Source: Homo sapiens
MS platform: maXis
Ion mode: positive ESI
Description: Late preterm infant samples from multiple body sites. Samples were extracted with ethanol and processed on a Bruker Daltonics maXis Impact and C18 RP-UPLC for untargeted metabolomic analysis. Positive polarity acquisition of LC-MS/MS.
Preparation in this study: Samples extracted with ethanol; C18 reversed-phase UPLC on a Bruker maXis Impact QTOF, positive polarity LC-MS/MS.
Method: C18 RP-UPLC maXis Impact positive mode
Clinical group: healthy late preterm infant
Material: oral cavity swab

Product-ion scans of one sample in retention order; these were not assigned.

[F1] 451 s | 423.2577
	134.9867 ... 12
	152.9977 ... 49
	162.9821 ... 36
	180.9930 ... 100
	181.9965 ... 5
	199.0037 ... 16
	237.0566 ... 4

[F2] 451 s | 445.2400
	179.0715 ... 4
	259.0384 ... 3
	315.1023 ... 4
	389.1765 ... 5
	443.3416 ... 100
	445.2397 ... 11

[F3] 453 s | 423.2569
	89.0614 ... 3
	134.9868 ... 11
	152.9975 ... 49
	162.9821 ... 35
	180.9928 ... 100
	181.9965 ... 4
	199.0036 ... 17
	237.0556 ... 4

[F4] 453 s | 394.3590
	71.0875 ... 18
	85.1036 ... 43
	89.0619 ... 100
	90.0653 ... 11
	107.0721 ... 11
	133.0881 ... 82
	145.1030 ... 9
	147.0407 ... 12
	151.0986 ... 24
	177.1161 ... 20
	195.1253 ... 77
	196.1259 ... 10
	293.0729 ... 10
	377.3288 ... 15

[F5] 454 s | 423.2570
	89.0619 ... 4
	134.9863 ... 12
	152.9975 ... 52
	162.9821 ... 35
	180.9926 ... 100
	181.9955 ... 5
	199.0035 ... 17
	237.0562 ... 4

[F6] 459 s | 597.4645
	89.0614 ... 15
	105.0340 ... 4
	133.0877 ... 25
	177.1146 ... 13
	183.2146 ... 4
	253.1078 ... 6
	261.1177 ... 4
	375.1455 ... 29
	376.1529 ... 6
	384.2490 ... 5
	407.0661 ... 5
	473.2225 ... 17
	594.3457 ... 6
	595.2595 ... 100

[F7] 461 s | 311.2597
	105.0352 ... 55
	149.0624 ... 100
	150.9875 ... 4
	161.1279 ... 4
	197.0134 ... 4
	311.2596 ... 24

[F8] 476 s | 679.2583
	337.1082 ... 51
	338.1133 ... 9
	365.1402 ... 100
	366.1441 ... 20
	677.4868 ... 62

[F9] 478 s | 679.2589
	337.1080 ... 46
	338.1111 ... 9
	365.1398 ... 100
	366.1443 ... 21
	367.1487 ... 3
	677.4887 ... 34

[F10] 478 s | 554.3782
	89.0612 ... 2
	133.0871 ... 2
	331.2092 ... 4
	337.1224 ... 2
	389.2556 ... 4
	447.2935 ... 3
	551.3666 ... 9
	551.6345 ... 2
	551.8663 ... 2
	552.3865 ... 2
	554.3777 ... 100

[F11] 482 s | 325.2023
	105.0406 ... 10
	179.0031 ... 16
	184.2077 ... 18
	186.2247 ... 100
	187.2262 ... 14
	215.0260 ... 24
	269.1441 ... 11
	325.2051 ... 83

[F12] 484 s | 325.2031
	184.2112 ... 14
	186.2248 ... 81
	215.0240 ... 17
	251.0756 ... 15
	325.2046 ... 100

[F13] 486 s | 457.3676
	135.1183 ... 6
	149.0630 ... 7
	149.1318 ... 5
	187.1531 ... 5
	215.1448 ... 9
	313.2573 ... 6
	419.3398 ... 5
	421.3512 ... 62
	422.3552 ... 17
	423.3572 ... 6
	437.3477 ... 11
	438.3429 ... 8
	439.3636 ... 9
	455.3548 ... 100

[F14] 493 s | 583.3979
	117.0924 ... 3
	180.9925 ... 3
	235.0008 ... 3
	262.9990 ... 6
	295.0873 ... 2
	337.1100 ... 4
	389.2588 ... 3
	505.3394 ... 3
	563.3724 ... 2
	580.3874 ... 4
	580.9007 ... 2
	581.3689 ... 2
	581.4159 ... 2
	583.3994 ... 100

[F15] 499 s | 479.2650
	219.0105 ... 6
	251.0521 ... 7
	307.1130 ... 6
	364.1784 ... 8
	367.1444 ... 16
	383.3369 ... 7
	423.2047 ... 38
	424.2086 ... 7
	476.3398 ... 6
	479.2658 ... 100

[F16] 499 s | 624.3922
	477.9921 ... 4
	540.0103 ... 10
	558.0233 ... 4
	622.0331 ... 100

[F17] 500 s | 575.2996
	115.0778 ... 10
	152.9971 ... 13
	180.9903 ... 49
	235.0031 ... 53
	244.9865 ... 23
	261.1126 ... 42
	262.9971 ... 100
	319.0599 ... 13
	337.1088 ... 65
	338.1131 ... 12
	365.1391 ... 29
	365.1888 ... 11
	383.2093 ... 16
	575.3007 ... 27

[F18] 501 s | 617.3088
	259.0373 ... 10
	269.1397 ... 19
	315.0987 ... 26
	389.1743 ... 11
	393.9758 ... 15
	413.9834 ... 7
	455.9919 ... 7
	475.9966 ... 13
	477.9941 ... 18
	540.0092 ... 58
	558.0183 ... 17
	561.2505 ... 18
	614.4302 ... 10
	617.3124 ... 100

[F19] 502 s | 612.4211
	99.0085 ... 5
	175.1346 ... 3
	179.0706 ... 2
	180.9898 ... 7
	199.0012 ... 3
	269.1364 ... 6
	315.1011 ... 7
	389.2535 ... 3
	447.2986 ... 3
	487.1782 ... 2
	543.2341 ... 2
	561.2456 ... 3
	609.4059 ... 3
	612.4190 ... 100

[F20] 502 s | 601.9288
	117.0918 ... 25
	179.0704 ... 27
	259.0366 ... 38
	261.1106 ... 15
	315.0998 ... 100
	316.1034 ... 12
	365.1403 ... 34
	389.2531 ... 16
	471.1793 ... 29
	499.2471 ... 29
	501.2630 ... 16
	527.2400 ... 45
	528.2463 ... 12
	545.2529 ... 42

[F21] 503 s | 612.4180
	117.0901 ... 3
	179.0693 ... 2
	180.9919 ... 4
	209.0591 ... 2
	259.0358 ... 2
	269.1367 ... 3
	283.2657 ... 3
	315.1048 ... 2
	389.2508 ... 2
	417.2380 ... 2
	609.3378 ... 3
	609.4111 ... 2
	610.3372 ... 2
	612.4206 ... 100

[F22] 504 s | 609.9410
	117.0912 ... 100
	175.1342 ... 68
	180.9910 ... 40
	209.0604 ... 27
	233.1779 ... 39
	265.1236 ... 41
	283.2645 ... 50
	331.2172 ... 25
	389.2538 ... 25
	417.2438 ... 37
	447.2960 ... 58
	505.3392 ... 29
	563.3821 ... 54
	607.4249 ... 47

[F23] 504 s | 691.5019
	149.0594 ... 3
	261.1135 ... 3
	337.1037 ... 3
	688.4808 ... 2
	689.4591 ... 5
	691.4999 ... 100

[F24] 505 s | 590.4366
	87.0456 ... 14
	99.0814 ... 21
	108.0872 ... 18
	115.0758 ... 14
	117.0921 ... 27
	157.1236 ... 19
	175.1356 ... 25
	180.9929 ... 14
	233.1721 ... 8
	337.1064 ... 9
	587.3409 ... 8
	587.4167 ... 100
	588.4197 ... 65
	590.4357 ... 11

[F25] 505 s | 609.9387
	117.0920 ... 100
	157.1038 ... 37
	175.1345 ... 47
	180.9898 ... 40
	186.1247 ... 28
	233.1771 ... 28
	255.1571 ... 26
	313.2008 ... 25
	331.2105 ... 30
	389.2515 ... 49
	447.2993 ... 48
	505.3358 ... 50
	563.3829 ... 39
	607.4253 ... 22

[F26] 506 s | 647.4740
	337.1071 ... 100
	338.1115 ... 11
	647.4747 ... 28

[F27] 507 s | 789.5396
	133.0885 ... 1
	184.0743 ... 5
	309.2806 ... 4
	310.2832 ... 4
	311.2870 ... 2
	337.1073 ... 4
	445.2360 ... 2
	475.3225 ... 1
	477.3412 ... 1
	551.3202 ... 4
	552.3240 ... 1
	787.4914 ... 1
	787.5476 ... 1
	789.5392 ... 100

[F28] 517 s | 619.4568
	108.0876 ... 7
	117.0926 ... 13
	175.1359 ... 9
	289.9483 ... 6
	331.9548 ... 10
	351.9606 ... 7
	393.9730 ... 13
	413.9777 ... 7
	415.9742 ... 14
	455.9879 ... 15
	475.9969 ... 17
	477.9918 ... 34
	540.0093 ... 100
	558.0171 ... 32

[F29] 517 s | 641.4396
	117.0918 ... 4
	175.1351 ... 2
	233.1768 ... 2
	297.2854 ... 2
	313.2018 ... 2
	325.2008 ... 8
	326.2069 ... 2
	331.2117 ... 2
	337.1076 ... 6
	389.2533 ... 3
	447.2925 ... 2
	505.3355 ... 3
	563.3820 ... 2
	641.4393 ... 100

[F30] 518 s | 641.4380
	117.0913 ... 3
	157.1068 ... 2
	175.1340 ... 2
	233.1779 ... 2
	303.1441 ... 3
	325.1999 ... 6
	331.2127 ... 2
	337.1078 ... 4
	389.2523 ... 3
	447.2937 ... 3
	448.2957 ... 1
	505.3394 ... 2
	621.4236 ... 2
	641.4398 ... 100

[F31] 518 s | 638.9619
	117.0919 ... 63
	157.1242 ... 20
	175.1359 ... 53
	215.1452 ... 18
	303.1446 ... 49
	313.1992 ... 29
	325.2019 ... 100
	331.2138 ... 21
	337.1069 ... 76
	389.2545 ... 32
	447.2942 ... 41
	505.3313 ... 36
	563.3806 ... 44
	621.4221 ... 29

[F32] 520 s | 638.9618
	115.0774 ... 29
	117.0925 ... 32
	157.1064 ... 18
	175.1349 ... 31
	233.1759 ... 21
	313.2028 ... 16
	325.2020 ... 100
	331.2065 ... 21
	337.1072 ... 74
	389.2538 ... 17
	447.2946 ... 37
	505.3330 ... 21
	506.3455 ... 16
	621.4227 ... 21

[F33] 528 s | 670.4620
	117.0919 ... 4
	175.1354 ... 4
	186.1258 ... 1
	233.1751 ... 1
	313.1995 ... 1
	325.2019 ... 2
	365.1373 ... 2
	389.2542 ... 3
	447.2962 ... 3
	505.3413 ... 2
	563.3776 ... 2
	621.4255 ... 2
	667.5134 ... 1
	670.4612 ... 100

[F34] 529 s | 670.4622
	117.0927 ... 3
	157.1048 ... 2
	175.1340 ... 2
	186.1255 ... 1
	233.1784 ... 1
	313.2011 ... 2
	331.2103 ... 1
	365.1402 ... 1
	389.2544 ... 3
	447.2975 ... 3
	505.3403 ... 2
	563.3758 ... 2
	621.4229 ... 2
	670.4625 ... 100

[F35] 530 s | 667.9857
	117.0919 ... 100
	157.1054 ... 47
	175.1348 ... 99
	186.1253 ... 58
	233.1778 ... 50
	313.2016 ... 34
	325.1980 ... 26
	331.2101 ... 33
	365.1378 ... 51
	389.2578 ... 77
	447.2979 ... 79
	505.3375 ... 46
	563.3812 ... 54
	621.4255 ... 32

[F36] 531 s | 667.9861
	115.0779 ... 30
	117.0931 ... 88
	157.1065 ... 32
	157.1229 ... 35
	175.1348 ... 100
	233.1790 ... 44
	313.2000 ... 31
	331.2117 ... 35
	365.1394 ... 41
	389.2546 ... 55
	447.2963 ... 86
	505.3412 ... 62
	563.3824 ... 51
	621.4230 ... 42

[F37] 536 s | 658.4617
	97.0657 ... 13
	115.0766 ... 100
	117.0919 ... 11
	173.1180 ... 11
	175.1354 ... 13
	305.0670 ... 9
	311.1841 ... 19
	329.1953 ... 10
	387.2383 ... 27
	445.2786 ... 21
	447.2999 ... 12
	503.3240 ... 25
	655.4391 ... 14
	655.9379 ... 10

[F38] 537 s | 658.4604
	115.0765 ... 100
	117.0920 ... 19
	156.0965 ... 15
	173.1197 ... 14
	231.1608 ... 14
	311.1839 ... 19
	337.1100 ... 14
	387.2399 ... 29
	445.2810 ... 24
	503.3264 ... 20
	561.3718 ... 14
	655.4376 ... 69
	655.9417 ... 51
	656.4338 ... 27

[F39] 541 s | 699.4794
	115.0758 ... 1
	117.0913 ... 4
	175.1336 ... 4
	186.1246 ... 2
	233.1750 ... 3
	313.1993 ... 2
	389.2517 ... 4
	390.2568 ... 1
	447.2895 ... 5
	505.3356 ... 3
	563.3738 ... 3
	621.4180 ... 3
	679.4579 ... 2
	699.4771 ... 100

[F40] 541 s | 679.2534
	87.0452 ... 3
	117.0913 ... 5
	175.1335 ... 4
	337.1049 ... 47
	338.1082 ... 8
	365.1367 ... 100
	366.1400 ... 21

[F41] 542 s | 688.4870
	115.0755 ... 33
	117.0913 ... 100
	157.1047 ... 32
	157.1226 ... 29
	175.1328 ... 71
	233.1745 ... 32
	313.1969 ... 25
	331.2101 ... 20
	389.2501 ... 56
	447.2920 ... 70
	505.3322 ... 61
	563.3761 ... 48
	621.4181 ... 46
	679.4615 ... 41

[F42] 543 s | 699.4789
	117.0919 ... 4
	157.1046 ... 2
	175.1341 ... 3
	186.1249 ... 2
	233.1740 ... 2
	313.2006 ... 2
	389.2512 ... 4
	447.2937 ... 4
	448.2999 ... 1
	505.3344 ... 3
	563.3773 ... 3
	621.4190 ... 3
	679.4659 ... 2
	699.4780 ... 100

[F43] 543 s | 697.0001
	115.0749 ... 29
	117.0915 ... 100
	157.1034 ... 34
	157.1221 ... 26
	175.1340 ... 73
	186.1252 ... 42
	233.1756 ... 44
	313.1982 ... 26
	389.2502 ... 85
	447.2926 ... 87
	505.3336 ... 62
	563.3777 ... 61
	621.4175 ... 56
	679.4598 ... 42

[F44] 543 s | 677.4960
	87.0436 ... 4
	99.0802 ... 4
	108.0868 ... 8
	115.0762 ... 4
	117.0915 ... 10
	157.1227 ... 5
	175.1343 ... 6
	337.1045 ... 48
	338.1080 ... 8
	365.1364 ... 100
	366.1391 ... 20

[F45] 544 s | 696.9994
	99.0806 ... 26
	117.0911 ... 100
	157.1068 ... 45
	175.1331 ... 71
	186.1246 ... 54
	233.1763 ... 41
	313.2026 ... 36
	331.2083 ... 29
	389.2500 ... 71
	447.2933 ... 85
	505.3366 ... 74
	563.3743 ... 64
	621.4202 ... 60
	679.4616 ... 56

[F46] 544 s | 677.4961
	87.0431 ... 4
	99.0808 ... 4
	108.0867 ... 4
	117.0922 ... 11
	157.1232 ... 3
	175.1335 ... 7
	337.1046 ... 50
	338.1099 ... 8
	365.1366 ... 100
	366.1406 ... 18

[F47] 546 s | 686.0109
	115.0760 ... 100
	117.0919 ... 67
	157.1218 ... 25
	175.1332 ... 51
	233.1742 ... 25
	387.2326 ... 31
	389.2538 ... 57
	445.2767 ... 34
	447.2939 ... 68
	503.3201 ... 25
	505.3359 ... 50
	563.3732 ... 46
	621.4166 ... 42
	679.4642 ... 23

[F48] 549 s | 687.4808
	99.0815 ... 11
	115.0759 ... 100
	117.0909 ... 23
	157.1250 ... 11
	387.2345 ... 24
	389.2536 ... 14
	445.2769 ... 26
	447.2907 ... 12
	503.3240 ... 17
	561.3632 ... 18
	619.4019 ... 12
	684.4541 ... 47
	684.9562 ... 60
	685.4576 ... 24

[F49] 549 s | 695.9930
	115.0756 ... 100
	117.0914 ... 32
	133.0887 ... 20
	185.1155 ... 20
	233.1770 ... 17
	337.1028 ... 21
	387.2340 ... 24
	388.2418 ... 17
	445.2781 ... 18
	447.2941 ... 24
	503.3211 ... 17
	563.3721 ... 18
	621.4122 ... 17
	679.4594 ... 18

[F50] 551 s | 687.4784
	115.0749 ... 17
	117.0908 ... 5
	175.1345 ... 4
	337.1029 ... 4
	387.2401 ... 4
	445.2813 ... 5
	505.3327 ... 3
	661.4532 ... 6
	661.9529 ... 3
	684.4558 ... 100
	684.9559 ... 72
	685.4578 ... 40
	685.9579 ... 10

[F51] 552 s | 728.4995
	117.0907 ... 4
	175.1331 ... 5
	313.2006 ... 2
	389.2525 ... 3
	447.2935 ... 5
	505.3359 ... 3
	563.3763 ... 3
	621.4149 ... 2
	679.4611 ... 2
	724.9727 ... 5
	725.4761 ... 5
	725.8329 ... 5
	726.1686 ... 4
	728.4988 ... 100

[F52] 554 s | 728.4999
	117.0913 ... 4
	175.1328 ... 3
	233.1761 ... 2
	331.2098 ... 2
	389.2505 ... 3
	447.2929 ... 6
	505.3340 ... 4
	563.3755 ... 3
	621.4174 ... 3
	679.4599 ... 2
	724.9674 ... 2
	725.4951 ... 3
	725.8315 ... 3
	728.4988 ... 100

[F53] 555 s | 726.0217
	117.0917 ... 75
	157.1054 ... 38
	175.1344 ... 72
	186.1249 ... 40
	233.1753 ... 33
	331.2109 ... 32
	389.2513 ... 73
	447.2921 ... 100
	505.3358 ... 75
	563.3778 ... 57
	621.4186 ... 49
	679.4572 ... 42
	723.3933 ... 39
	724.4675 ... 43

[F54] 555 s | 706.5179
	87.0449 ... 18
	99.0810 ... 12
	108.0859 ... 32
	115.0750 ... 20
	117.0912 ... 40
	137.1071 ... 13
	157.1224 ... 21
	175.1334 ... 28
	233.1745 ... 14
	337.1040 ... 7
	365.1363 ... 100
	366.1394 ... 21
	367.2700 ... 7
	702.9528 ... 9

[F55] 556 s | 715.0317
	115.0753 ... 37
	117.0916 ... 100
	157.1053 ... 22
	157.1229 ... 37
	175.1336 ... 67
	233.1758 ... 39
	313.1995 ... 28
	331.2080 ... 26
	389.2513 ... 67
	447.2926 ... 90
	505.3350 ... 67
	563.3777 ... 54
	621.4200 ... 50
	679.4606 ... 43

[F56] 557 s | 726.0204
	115.0759 ... 43
	117.0914 ... 88
	157.1046 ... 45
	175.1329 ... 81
	186.1248 ... 48
	233.1755 ... 54
	337.1056 ... 55
	389.2510 ... 65
	447.2937 ... 76
	505.3356 ... 100
	563.3752 ... 59
	621.4177 ... 61
	679.4638 ... 48
	724.4671 ... 32

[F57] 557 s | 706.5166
	87.0447 ... 15
	99.0807 ... 13
	108.0865 ... 23
	115.0755 ... 17
	117.0912 ... 38
	137.1075 ... 10
	157.1228 ... 18
	166.1294 ... 7
	175.1333 ... 21
	233.1742 ... 13
	337.1053 ... 7
	365.1364 ... 100
	366.1393 ... 17
	651.3359 ... 12

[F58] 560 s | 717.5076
	115.0760 ... 100
	117.0919 ... 41
	175.1332 ... 29
	329.1924 ... 21
	387.2348 ... 32
	389.2477 ... 29
	445.2775 ... 33
	447.2963 ... 30
	503.3199 ... 25
	505.3310 ... 26
	561.3649 ... 24
	621.4175 ... 23
	713.9785 ... 70
	714.4810 ... 48

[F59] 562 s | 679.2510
	337.1054 ... 52
	338.1092 ... 10
	365.1360 ... 100
	366.1401 ... 20

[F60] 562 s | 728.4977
	115.0758 ... 5
	117.0905 ... 4
	337.1060 ... 6
	387.2391 ... 3
	447.2919 ... 7
	505.3321 ... 4
	563.3794 ... 5
	725.5004 ... 30
	725.8350 ... 28
	726.1692 ... 20
	726.4969 ... 16
	726.8353 ... 5
	726.9856 ... 9
	728.4972 ... 100
